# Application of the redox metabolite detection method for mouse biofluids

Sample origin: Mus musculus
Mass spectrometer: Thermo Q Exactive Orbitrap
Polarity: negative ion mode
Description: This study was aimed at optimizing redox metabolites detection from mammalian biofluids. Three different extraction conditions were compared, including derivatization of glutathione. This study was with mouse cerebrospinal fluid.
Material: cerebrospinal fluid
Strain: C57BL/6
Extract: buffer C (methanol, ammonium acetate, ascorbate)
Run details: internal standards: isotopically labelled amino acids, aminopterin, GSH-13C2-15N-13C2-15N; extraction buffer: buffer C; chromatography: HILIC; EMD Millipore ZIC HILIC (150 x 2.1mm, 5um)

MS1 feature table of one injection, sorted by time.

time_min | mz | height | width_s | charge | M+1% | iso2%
11.68 | 220.940 | 1.2e5 | 5 | - | - | -
11.68 | 273.006 | 1.2e5 | 4 | - | - | -
11.68 | 209.976 | 1.1e5 | 22 | - | - | -
11.68 | 351.057 | 9.6e4 | 7 | - | - | -
11.68 | 116.983 | 8.0e4 | 22 | - | - | -
11.68 | 184.938 | 6.4e4 | 18 | - | - | -
11.68 | 321.008 | 6.3e4 | 8 | - | - | -
11.68 | 287.002 | 4.7e4 | 4 | - | - | -
11.68 | 250.910 | 4.4e4 | 18 | - | - | -
11.68 | 234.932 | 3.5e4 | 16 | - | - | -
11.68 | 132.995 | 3.1e4 | 20 | - | - | -
11.68 | 262.953 | 3.1e4 | 13 | - | - | -
11.68 | 365.931 | 2.7e4 | 18 | - | - | -
11.68 | 235.010 | 2.7e4 | 10 | - | - | -
11.68 | 202.942 | 2.6e4 | 11 | - | - | -
11.68 | 284.922 | 2.3e4 | 10 | - | - | -
11.68 | 238.912 | 2.3e4 | 11 | - | - | -
11.68 | 340.931 | 2.3e4 | 9 | - | - | -
11.68 | 262.927 | 2.2e4 | 13 | - | - | -
11.68 | 274.925 | 2.1e4 | 15 | - | - | -
11.68 | 272.009 | 2.0e4 | 8 | - | - | -
11.68 | 314.946 | 1.9e4 | 7 | - | - | -
11.68 | 235.027 | 1.8e4 | 9 | - | - | -
11.70 | 278.905 | 1.9e4 | 12 | - | - | -
11.71 | 366.928 | 8.6e4 | 19 | 1 | 19 | -
11.71 | 296.026 | 4.4e4 | 11 | - | - | -
11.71 | 222.935 | 4.0e4 | 10 | - | - | -
11.71 | 271.939 | 1.9e4 | 13 | - | - | -
11.71 | 105.056 | 1.8e4 | 18 | - | - | -
11.71 | 145.087 | 1.8e4 | 22 | - | - | -
11.75 | 168.961 | 3.8e4 | 18 | - | - | -
11.75 | 208.938 | 3.4e4 | 13 | - | - | -
11.75 | 222.984 | 3.0e4 | 19 | - | - | -
11.75 | 159.066 | 2.6e4 | 70 | - | - | -
11.75 | 252.901 | 1.9e4 | 9 | - | - | -
11.75 | 233.191 | 1.9e4 | 22 | - | - | -
11.75 | 125.097 | 1.8e4 | 11 | - | - | -
11.75 | 167.038 | 1.8e4 | 20 | - | - | -
11.79 | 312.008 | 1.3e5 | 24 | - | - | -
11.79 | 204.999 | 9.5e4 | 20 | - | - | -
11.79 | 390.982 | 6.4e4 | 24 | 1 | 16 | -
11.79 | 219.015 | 3.5e4 | 15 | - | - | -
11.79 | 242.031 | 2.7e4 | 19 | - | - | -
11.79 | 103.999 | 2.4e4 | 37 | - | - | -
11.79 | 223.134 | 2.2e4 | 15 | - | - | -
11.79 | 336.899 | 2.1e4 | 19 | - | - | -
11.79 | 375.038 | 1.9e4 | 4 | - | - | -
11.79 | 292.893 | 1.8e4 | 7 | - | - | -
11.81 | 367.052 | 1.3e5 | 11 | 1 | 13 | -
11.81 | 385.063 | 2.6e4 | 14 | - | - | -
11.81 | 639.137 | 2.5e4 | 14 | - | - | -
11.82 | 617.155 | 1.5e5 | 12 | 1 | 17 | 11
11.82 | 96.977 | 8.5e4 | 18 | - | - | -
11.82 | 130.999 | 3.1e4 | 74 | - | - | -
11.82 | 93.019 | 3.0e4 | 22 | - | - | -
11.82 | 170.010 | 2.6e4 | 46 | - | - | -
11.82 | 259.013 | 1.9e4 | 18 | - | - | -
11.86 | 308.072 | 6.8e4 | 14 | - | - | -
11.86 | 192.910 | 5.0e4 | 15 | - | - | -
11.86 | 200.986 | 4.3e4 | 18 | - | - | -
11.86 | 98.956 | 4.0e4 | 18 | - | - | -
11.86 | 169.087 | 3.8e4 | 48 | - | - | -
11.86 | 134.047 | 3.6e4 | 11 | - | - | -
11.86 | 236.912 | 2.3e4 | 13 | - | - | -
11.86 | 611.147 | 2.3e4 | 12 | - | - | -
11.86 | 112.999 | 2.1e4 | 18 | - | - | -
11.86 | 179.989 | 1.9e4 | 31 | - | - | -
11.86 | 169.098 | 1.9e4 | 15 | - | - | -
11.89 | 158.935 | 1.3e5 | 18 | - | - | -
11.89 | 216.910 | 1.0e5 | 13 | - | - | -
11.89 | 224.906 | 8.7e4 | 14 | - | - | -
11.89 | 365.037 | 7.5e4 | 18 | 1 | 20 | -
11.89 | 152.918 | 5.4e4 | 18 | - | - | -
11.89 | 260.873 | 4.3e4 | 12 | - | - | -
11.89 | 238.891 | 3.5e4 | 12 | - | - | -
11.89 | 136.940 | 3.1e4 | 13 | - | - | -
11.89 | 166.041 | 3.0e4 | 166 | - | - | -
11.89 | 258.882 | 2.9e4 | 11 | - | - | -
11.89 | 340.204 | 2.6e4 | 4 | - | - | -
11.89 | 134.916 | 2.5e4 | 13 | - | - | -
11.89 | 242.904 | 2.1e4 | 18 | - | - | -
11.89 | 189.041 | 1.9e4 | 15 | - | - | -
11.89 | 151.077 | 1.8e4 | 101 | - | - | -
11.91 | 380.048 | 8.0e4 | 26 | 1 | 14 | -
11.91 | 351.057 | 4.3e4 | 12 | - | - | -
11.93 | 257.981 | 7.7e4 | 6 | - | - | -
11.93 | 426.937 | 3.9e4 | 5 | - | - | -
11.93 | 152.989 | 3.9e4 | 7 | - | - | -
11.93 | 264.899 | 3.2e4 | 14 | - | - | -
11.93 | 176.933 | 2.9e4 | 13 | - | - | -
11.93 | 206.031 | 2.6e4 | 22 | - | - | -
11.93 | 183.103 | 2.5e4 | 74 | - | - | -
11.93 | 166.023 | 2.4e4 | 20 | - | - | -
11.97 | 132.868 | 3.2e4 | 68 | - | - | -
11.97 | 144.030 | 2.5e4 | 57 | - | - | -
11.97 | 146.018 | 1.8e4 | 13 | - | - | -
12.00 | 199.098 | 2.6e4 | 94 | - | - | -
12.00 | 226.997 | 1.9e4 | 7 | - | - | -
12.04 | 201.113 | 2.5e4 | 20 | - | - | -
12.04 | 398.058 | 1.9e4 | 6 | - | - | -
